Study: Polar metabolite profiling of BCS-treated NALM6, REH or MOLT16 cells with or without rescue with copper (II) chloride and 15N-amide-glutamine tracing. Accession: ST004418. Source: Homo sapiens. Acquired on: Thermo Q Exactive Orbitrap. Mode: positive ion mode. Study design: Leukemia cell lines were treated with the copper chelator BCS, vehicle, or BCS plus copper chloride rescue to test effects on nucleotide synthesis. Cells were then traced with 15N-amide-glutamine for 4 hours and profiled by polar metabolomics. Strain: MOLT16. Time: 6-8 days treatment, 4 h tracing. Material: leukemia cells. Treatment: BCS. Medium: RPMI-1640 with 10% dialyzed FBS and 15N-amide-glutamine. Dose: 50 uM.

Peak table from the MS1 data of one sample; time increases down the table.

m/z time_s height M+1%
191.093 290 3.6e5 -
195.088 290 2.9e5 -
207.124 290 2.8e5 -
139.087 290 2.7e5 -
145.097 290 2.7e5 -
111.081 290 2.4e5 -
150.066 290 2.2e5 -
211.119 290 2.2e5 -
223.119 290 2.2e5 -
231.097 290 2.1e5 -
196.108 290 1.9e5 -
295.048 290 1.9e5 -
221.103 290 1.9e5 -
207.088 290 1.9e5 -
393.288 290 1.9e5 -
181.072 290 1.9e5 -
141.102 290 1.8e5 -
153.066 290 1.5e5 -
210.099 290 1.5e5 -
216.124 290 1.4e5 -
187.181 290 1.4e5 -
181.991 290 1.4e5 -
234.098 290 1.3e5 -
336.075 290 1.3e5 -
136.051 290 1.3e5 -
572.084 290 1.3e5 -
90.547 290 1.3e5 -
151.062 290 1.2e5 -
162.103 290 1.2e5 -
263.124 290 1.2e5 -
225.098 290 1.1e5 -
246.134 290 1.0e5 -
163.075 290 7.1e4 -
128.101 292 7.7e5 -
221.114 292 3.7e5 -
118.065 292 2.3e5 -
235.130 292 1.2e5 -
178.118 292 1.0e5 -
281.139 292 7.5e4 -
719.574 292 7.1e4 -
